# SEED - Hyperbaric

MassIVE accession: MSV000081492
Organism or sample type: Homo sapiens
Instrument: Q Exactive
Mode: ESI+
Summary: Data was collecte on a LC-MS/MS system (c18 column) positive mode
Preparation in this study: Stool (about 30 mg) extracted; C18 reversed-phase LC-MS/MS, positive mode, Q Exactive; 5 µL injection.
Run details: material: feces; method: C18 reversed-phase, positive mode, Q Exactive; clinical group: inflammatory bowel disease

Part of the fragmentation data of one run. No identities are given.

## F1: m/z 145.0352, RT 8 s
56.965 (418), 62.929 (227), 84.960 (10000), 85.963 (208), 97.008 (286), 98.096 (292), 99.044 (273), 102.970 (2410), 120.981 (1223), 121.966 (1405), 122.019 (3870), 135.008 (226).

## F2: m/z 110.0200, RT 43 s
56.965 (807), 72.937 (321), 77.999 (508), 79.018 (1421), 86.006 (465), 87.004 (10000), 88.004 (412), 88.023 (880), 96.009 (1400), 97.010 (322).

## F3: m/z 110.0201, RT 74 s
56.965 (890), 72.937 (288), 77.999 (533), 79.018 (1240), 82.065 (205), 86.006 (421), 87.004 (10000), 88.004 (357), 88.023 (1068), 96.009 (1407), 97.009 (294).

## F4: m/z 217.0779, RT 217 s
72.081 (301), 80.948 (132), 157.041 (2041), 217.078 (10000).

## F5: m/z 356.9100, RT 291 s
90.977 (10000), 220.935 (6372), 288.922 (2020).

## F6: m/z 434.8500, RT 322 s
56.935 (365), 90.977 (10000), 220.934 (5479), 288.922 (3032), 399.255 (594), 399.414 (456).

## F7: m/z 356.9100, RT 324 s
90.977 (10000), 158.964 (203), 220.935 (6182), 288.922 (2363).

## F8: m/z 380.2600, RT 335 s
81.070 (233), 82.065 (1489), 90.977 (842), 93.070 (374), 96.081 (209), 107.086 (241), 107.967 (249), 264.268 (10000), 265.272 (1194), 307.342 (215).

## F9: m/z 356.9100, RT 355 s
90.977 (10000), 158.965 (286), 220.935 (6543), 288.921 (2030).

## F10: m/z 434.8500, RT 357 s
90.977 (10000), 91.926 (734), 220.934 (4434), 288.922 (1148), 305.712 (483).

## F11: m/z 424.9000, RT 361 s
90.977 (10000), 220.913 (229), 220.935 (6782), 288.922 (3303).

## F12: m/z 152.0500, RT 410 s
58.066 (737), 59.073 (1201), 78.999 (693), 87.004 (1035), 88.004 (10000), 89.002 (1633), 89.060 (223), 97.010 (8071), 98.007 (1361), 100.014 (1863), 106.015 (517), 109.019 (516), 111.020 (1505), 113.964 (384), 115.964 (2856), 116.972 (414), 117.960 (522), 128.019 (692), 133.975 (1652), 138.980 (1447), 152.047 (4363).

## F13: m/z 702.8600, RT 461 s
61.926 (498), 63.937 (552), 90.977 (5889), 158.964 (7466), 178.803 (561), 180.016 (629), 226.951 (10000), 248.885 (545), 362.925 (1060), 460.945 (697), 536.708 (649).

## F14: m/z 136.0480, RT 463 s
76.106 (8729), 78.003 (8920), 79.872 (7896), 114.112 (10000).

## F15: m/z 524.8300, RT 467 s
90.977 (845), 107.118 (532), 178.035 (553), 184.889 (10000), 232.277 (539), 233.806 (605), 252.877 (6758), 257.032 (544), 320.865 (3657), 439.204 (567), 454.048 (698).

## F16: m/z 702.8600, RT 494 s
90.977 (4500), 158.964 (5703), 189.191 (424), 190.192 (490), 226.952 (10000), 632.998 (504).

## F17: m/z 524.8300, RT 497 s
170.116 (497), 184.889 (10000), 185.890 (811), 252.876 (6782), 305.049 (531), 320.864 (2866).

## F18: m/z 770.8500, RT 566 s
70.932 (349), 71.998 (389), 90.977 (3066), 108.886 (384), 154.023 (363), 158.964 (3523), 158.976 (536), 189.802 (422), 226.952 (10000), 362.927 (2417), 558.735 (466).

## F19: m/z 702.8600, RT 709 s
90.977 (4873), 158.964 (5610), 226.952 (10000), 227.955 (202), 294.938 (390), 362.927 (1370), 430.913 (204).

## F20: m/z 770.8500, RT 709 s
90.977 (5215), 158.964 (6113), 226.952 (10000), 294.937 (289), 362.927 (1434), 430.915 (544).
